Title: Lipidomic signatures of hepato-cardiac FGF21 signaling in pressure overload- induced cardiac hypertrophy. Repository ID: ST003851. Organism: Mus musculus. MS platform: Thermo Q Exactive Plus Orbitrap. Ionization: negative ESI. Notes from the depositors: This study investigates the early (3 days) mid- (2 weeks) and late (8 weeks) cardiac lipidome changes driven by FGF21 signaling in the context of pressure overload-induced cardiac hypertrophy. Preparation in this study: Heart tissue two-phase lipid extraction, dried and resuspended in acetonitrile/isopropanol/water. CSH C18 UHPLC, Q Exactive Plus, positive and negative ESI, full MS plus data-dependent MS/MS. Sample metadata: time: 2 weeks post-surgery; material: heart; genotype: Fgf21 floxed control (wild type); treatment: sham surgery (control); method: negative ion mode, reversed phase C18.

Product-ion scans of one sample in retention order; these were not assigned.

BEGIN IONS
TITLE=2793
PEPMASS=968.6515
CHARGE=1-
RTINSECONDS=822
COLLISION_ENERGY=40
99.924 3
115.919 100
116.927 3
158.974 23
END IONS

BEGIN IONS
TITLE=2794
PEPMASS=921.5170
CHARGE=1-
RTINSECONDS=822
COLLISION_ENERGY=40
78.958 100
97.953 6
115.919 6
140.834 6
196.037 12
309.284 10
443.109 8
500.236 7
539.249 12
572.059 7
583.235 34
609.249 21
614.548 6
626.840 7
829.513 21
END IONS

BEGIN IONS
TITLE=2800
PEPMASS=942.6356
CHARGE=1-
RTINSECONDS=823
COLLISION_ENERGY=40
99.925 2
115.919 100
116.927 4
158.975 25
END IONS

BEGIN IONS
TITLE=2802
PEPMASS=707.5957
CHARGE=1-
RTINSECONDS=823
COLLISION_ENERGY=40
61.987 100
END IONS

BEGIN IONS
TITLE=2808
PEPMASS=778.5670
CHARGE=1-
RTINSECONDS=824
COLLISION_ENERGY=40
99.924 3
115.919 100
116.927 3
158.974 25
END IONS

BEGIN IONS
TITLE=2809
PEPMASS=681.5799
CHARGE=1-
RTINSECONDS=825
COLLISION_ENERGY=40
61.987 100
END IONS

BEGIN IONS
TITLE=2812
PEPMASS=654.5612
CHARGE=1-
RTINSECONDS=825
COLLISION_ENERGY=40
50.919 81
82.050 81
204.941 87
300.993 89
368.706 90
443.822 100
571.338 90
END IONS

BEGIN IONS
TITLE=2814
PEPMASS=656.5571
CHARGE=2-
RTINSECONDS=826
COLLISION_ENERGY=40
103.191 80
191.567 90
244.954 82
246.674 100
403.155 98
447.623 89
500.297 88
END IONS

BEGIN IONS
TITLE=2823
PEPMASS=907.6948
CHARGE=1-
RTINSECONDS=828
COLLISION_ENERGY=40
126.054 30
166.051 16
180.125 12
202.794 10
211.121 10
220.867 9
473.058 13
748.605 16
780.633 17
863.708 29
907.695 100
END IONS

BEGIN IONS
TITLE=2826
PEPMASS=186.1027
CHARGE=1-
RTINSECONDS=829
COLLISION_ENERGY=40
92.994 3
99.924 3
115.919 4
116.995 4
142.897 3
145.076 7
148.828 3
158.892 5
166.992 3
168.026 3
170.072 19
186.103 100
END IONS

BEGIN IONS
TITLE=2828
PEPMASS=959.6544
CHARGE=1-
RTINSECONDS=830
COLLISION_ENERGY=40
99.924 2
115.919 100
116.927 3
158.974 31
END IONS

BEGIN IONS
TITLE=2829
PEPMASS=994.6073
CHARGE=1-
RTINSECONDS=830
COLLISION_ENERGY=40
78.958 67
89.924 21
90.922 41
90.932 100
91.930 84
93.945 18
105.919 7
107.925 32
108.933 8
109.940 17
146.922 10
147.921 7
149.936 97
155.936 6
164.207 6
192.928 33
193.926 53
297.682 7
331.243 6
604.344 18
817.737 8
888.587 31
END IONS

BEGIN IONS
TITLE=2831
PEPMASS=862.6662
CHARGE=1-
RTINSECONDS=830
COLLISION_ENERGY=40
61.987 100
78.957 8
168.042 2
238.917 2
429.341 2
785.655 9
802.650 2
862.673 3
END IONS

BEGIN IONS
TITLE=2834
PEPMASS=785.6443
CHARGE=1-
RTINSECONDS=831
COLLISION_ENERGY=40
78.957 100
168.042 18
END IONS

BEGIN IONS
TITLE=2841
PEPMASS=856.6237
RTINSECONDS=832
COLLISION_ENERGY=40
72.034 8
78.957 39
105.067 7
140.010 7
283.243 28
327.233 100
491.996 7
546.394 22
549.811 8
658.102 8
700.028 9
746.784 7
812.157 9
856.623 40
END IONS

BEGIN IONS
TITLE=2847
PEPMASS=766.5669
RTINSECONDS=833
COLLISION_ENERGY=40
79.896 3
115.919 100
116.927 3
158.974 23
299.764 3
303.232 5
485.711 3
626.169 3
END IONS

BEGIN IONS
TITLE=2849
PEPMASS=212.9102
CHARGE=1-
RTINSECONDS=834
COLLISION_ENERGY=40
68.994 5
112.984 4
116.995 4
118.923 100
144.989 4
164.996 5
173.001 3
192.990 10
197.991 2
212.911 27
END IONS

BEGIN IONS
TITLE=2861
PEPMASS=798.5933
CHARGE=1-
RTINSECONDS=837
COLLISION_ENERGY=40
78.958 2
99.925 3
115.919 100
116.927 3
158.974 22
279.233 4
END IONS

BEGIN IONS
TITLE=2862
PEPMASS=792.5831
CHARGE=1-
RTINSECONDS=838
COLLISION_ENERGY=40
99.924 4
113.969 2
115.919 100
158.974 30
469.510 2
495.505 3
561.924 3
570.666 3
END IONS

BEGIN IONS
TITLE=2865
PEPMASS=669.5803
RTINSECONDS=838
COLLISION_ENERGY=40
61.987 100
END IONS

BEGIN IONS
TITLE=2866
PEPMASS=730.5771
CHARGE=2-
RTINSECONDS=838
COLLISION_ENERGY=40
140.011 6
196.037 3
255.233 44
267.269 2
283.264 100
311.295 7
446.304 3
464.315 6
492.345 3
730.578 81
END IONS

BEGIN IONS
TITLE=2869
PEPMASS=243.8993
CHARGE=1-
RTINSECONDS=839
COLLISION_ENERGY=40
61.987 100
99.924 3
115.919 63
116.927 3
158.975 14
159.893 3
197.906 19
215.846 6
217.900 3
243.900 19
END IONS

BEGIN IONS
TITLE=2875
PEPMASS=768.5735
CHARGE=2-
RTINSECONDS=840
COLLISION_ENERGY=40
115.919 100
116.919 38
116.926 6
117.918 23
148.796 5
158.975 30
159.975 9
160.973 10
186.740 5
194.802 5
387.388 6
1021.896 7
1030.161 7
1401.031 7
END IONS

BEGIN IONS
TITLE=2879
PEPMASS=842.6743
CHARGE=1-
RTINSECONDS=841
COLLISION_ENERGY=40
59.012 13
71.012 38
72.992 7
73.028 4
85.028 10
87.007 4
89.023 32
95.012 4
96.005 3
101.023 19
113.023 13
115.920 6
117.009 4
119.034 17
179.055 10
239.080 4
335.335 6
353.345 5
378.377 14
634.616 44
796.669 100
END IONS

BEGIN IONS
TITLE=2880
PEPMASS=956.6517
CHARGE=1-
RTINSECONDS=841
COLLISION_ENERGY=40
99.924 2
115.919 100
116.927 2
158.974 28
END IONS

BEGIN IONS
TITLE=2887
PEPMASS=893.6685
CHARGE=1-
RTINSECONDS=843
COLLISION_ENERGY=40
115.919 15
152.010 11
167.034 12
169.830 12
182.058 10
204.042 10
218.058 10
219.067 14
483.404 13
861.645 34
893.664 100
END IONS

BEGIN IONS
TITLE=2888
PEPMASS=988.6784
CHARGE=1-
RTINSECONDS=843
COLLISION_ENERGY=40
115.919 100
158.974 22
251.133 2
312.318 3
328.272 2
859.554 4
877.991 3
END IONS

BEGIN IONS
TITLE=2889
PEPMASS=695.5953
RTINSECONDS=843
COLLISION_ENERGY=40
61.987 100
115.919 9
158.975 2
END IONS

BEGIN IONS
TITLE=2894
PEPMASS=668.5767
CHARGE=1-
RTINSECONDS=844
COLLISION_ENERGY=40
97.880 75
346.061 84
399.910 78
587.396 100
END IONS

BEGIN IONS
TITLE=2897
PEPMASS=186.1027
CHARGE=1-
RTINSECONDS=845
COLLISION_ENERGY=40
61.987 6
92.994 4
99.925 6
115.919 31
116.994 5
125.096 3
127.889 3
140.018 2
142.897 5
145.076 3
158.892 3
166.992 4
170.071 21
186.103 100
END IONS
